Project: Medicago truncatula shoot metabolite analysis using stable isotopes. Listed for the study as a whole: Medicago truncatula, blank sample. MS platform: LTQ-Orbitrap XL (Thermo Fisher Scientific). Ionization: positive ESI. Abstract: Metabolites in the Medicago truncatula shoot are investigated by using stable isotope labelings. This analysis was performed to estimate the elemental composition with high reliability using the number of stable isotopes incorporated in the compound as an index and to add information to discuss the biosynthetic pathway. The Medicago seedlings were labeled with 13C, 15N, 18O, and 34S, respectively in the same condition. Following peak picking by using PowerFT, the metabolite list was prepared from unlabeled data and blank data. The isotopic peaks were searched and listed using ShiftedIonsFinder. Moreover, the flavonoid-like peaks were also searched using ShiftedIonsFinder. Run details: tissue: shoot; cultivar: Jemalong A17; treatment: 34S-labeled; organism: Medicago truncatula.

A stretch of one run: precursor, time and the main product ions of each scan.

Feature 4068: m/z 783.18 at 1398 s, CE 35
# ProductMz	Height
255.12	100
256.13	53
260.10	7
353.06	18
354.08	13
431.20	18
432.22	22

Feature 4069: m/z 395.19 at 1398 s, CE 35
# ProductMz	Height
215.22	5
231.04	21
233.22	6
248.36	4
248.98	23
307.15	11
359.25	5
376.07	14
376.97	100
386.08	8

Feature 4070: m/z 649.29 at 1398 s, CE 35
# ProductMz	Height
313.25	8
345.03	12
496.33	8
573.18	7
599.25	7
605.44	5
617.23	100
631.21	71

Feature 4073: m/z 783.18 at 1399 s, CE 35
# ProductMz	Height
255.16	100
256.22	14
260.20	6
353.16	19
431.16	22
432.24	5

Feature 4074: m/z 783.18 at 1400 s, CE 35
# ProductMz	Height
255.16	100
256.09	60
260.24	5
261.14	4
353.07	20
354.10	15
431.25	21
432.24	22

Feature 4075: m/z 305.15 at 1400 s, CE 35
# ProductMz	Height
152.04	18
164.07	38
170.07	12
182.05	23
287.08	100

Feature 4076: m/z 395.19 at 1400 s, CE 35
# ProductMz	Height
215.10	6
231.10	19
233.25	8
249.02	23
275.04	4
307.22	6
323.21	5
335.05	11
341.08	6
349.12	8
351.29	5
359.06	8
376.14	15
376.90	100
378.54	9
379.54	6
385.36	5
386.46	7

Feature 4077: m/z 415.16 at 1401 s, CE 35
# ProductMz	Height
121.11	10
127.08	4
149.01	29
167.15	42
187.22	5
211.19	6
213.06	14
215.21	10
229.18	9
231.08	12
233.16	11
239.17	6
247.20	6
257.17	23
275.22	16
293.27	6
355.27	6
361.22	8
371.21	57
379.04	19
397.23	100

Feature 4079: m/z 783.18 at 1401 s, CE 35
# ProductMz	Height
255.10	100
256.15	12
260.11	8
353.15	22
431.18	24
432.21	4

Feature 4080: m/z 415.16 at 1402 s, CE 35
# ProductMz	Height
121.13	12
126.99	6
149.10	31
167.18	42
211.24	5
213.13	13
215.24	7
229.30	9
231.15	13
233.12	11
239.17	7
247.23	6
257.16	26
275.16	15
293.25	6
355.22	4
361.24	10
371.28	45
379.18	16
397.15	100

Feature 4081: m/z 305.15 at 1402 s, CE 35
# ProductMz	Height
152.09	12
164.18	28
170.07	8
182.07	21
287.10	100

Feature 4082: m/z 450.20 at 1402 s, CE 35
# ProductMz	Height
303.23	7
379.07	5
397.16	7
414.39	13
415.16	92
418.16	5
418.96	7
432.14	38
432.88	100
441.57	13

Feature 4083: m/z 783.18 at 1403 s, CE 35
# ProductMz	Height
255.17	100
256.19	63
260.14	8
261.17	4
353.14	20
354.13	15
431.20	19
432.23	21

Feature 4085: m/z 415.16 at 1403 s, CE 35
# ProductMz	Height
121.11	15
149.04	33
167.11	47
191.22	6
209.13	6
213.10	16
215.14	7
229.16	10
231.09	18
233.28	12
239.20	8
247.21	5
257.23	29
275.25	20
293.24	5
301.23	7
333.21	6
353.15	6
355.29	7
361.18	9
371.20	36
372.32	5
378.51	7
379.21	23
395.33	7
397.09	100
398.12	18

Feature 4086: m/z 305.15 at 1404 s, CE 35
# ProductMz	Height
152.07	9
164.16	19
170.16	6
182.17	15
287.11	100

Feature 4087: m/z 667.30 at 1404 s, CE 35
# ProductMz	Height
452.37	14
478.20	11
496.17	7
510.23	62
599.32	4
617.28	8
631.34	6
635.26	100
649.28	6

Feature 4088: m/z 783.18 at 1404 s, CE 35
# ProductMz	Height
255.13	100
260.14	8
353.19	20
431.15	24

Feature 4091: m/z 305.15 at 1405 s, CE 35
# ProductMz	Height
152.14	8
164.12	18
170.08	7
182.08	14
287.14	100
288.14	13

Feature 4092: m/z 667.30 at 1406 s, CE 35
# ProductMz	Height
337.21	4
452.33	15
478.22	10
496.11	7
510.19	69
607.26	4
617.23	9
631.23	7
635.31	100
649.17	8

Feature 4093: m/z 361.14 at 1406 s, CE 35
# ProductMz	Height
329.14	100

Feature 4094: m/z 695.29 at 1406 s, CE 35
# ProductMz	Height
315.24	4
333.26	17
351.09	11
538.33	29
556.29	34
645.30	9
659.16	4
663.24	100
677.21	22

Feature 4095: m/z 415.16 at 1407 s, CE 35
# ProductMz	Height
121.17	16
127.00	5
149.05	31
167.14	36
213.10	15
215.24	5
229.16	8
231.10	15
233.19	9
239.30	8
247.14	8
257.12	20
275.17	13
333.08	5
343.16	5
361.10	13
371.25	56
379.19	15
397.16	100

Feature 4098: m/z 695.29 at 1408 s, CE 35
# ProductMz	Height
333.15	5
538.33	32
556.26	37
645.29	12
663.23	100
677.42	6

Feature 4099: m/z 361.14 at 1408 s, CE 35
# ProductMz	Height
329.12	100
343.23	5

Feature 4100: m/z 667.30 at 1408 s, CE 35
# ProductMz	Height
452.32	14
478.31	9
496.15	6
510.20	64
599.38	5
607.28	5
617.35	7
631.40	7
635.31	100
649.32	9

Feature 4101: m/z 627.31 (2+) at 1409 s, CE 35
# ProductMz	Height
287.34	4
289.14	4
361.34	5
447.23	6
465.34	7
541.35	5
565.49	11
583.55	73
591.29	21
595.15	6
608.64	17
609.40	100
610.24	5
945.01	6
959.18	8

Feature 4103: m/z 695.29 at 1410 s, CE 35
# ProductMz	Height
524.20	5
538.34	33
539.30	5
556.32	45
645.29	8
663.24	100
664.33	13

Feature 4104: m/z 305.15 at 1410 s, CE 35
# ProductMz	Height
152.10	7
164.09	15
170.18	5
182.17	13
287.17	100

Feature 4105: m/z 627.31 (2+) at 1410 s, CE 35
# ProductMz	Height
215.20	5
289.24	6
361.42	5
447.32	5
465.28	4
565.31	13
573.25	4
582.72	7
583.54	57
591.45	15
595.40	8
608.66	18
609.38	100
610.40	6
611.41	6
617.75	6
813.29	6

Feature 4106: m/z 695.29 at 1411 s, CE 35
# ProductMz	Height
538.33	22
539.35	13
556.29	18
557.35	10
645.28	9
646.32	6
663.27	100
664.28	65
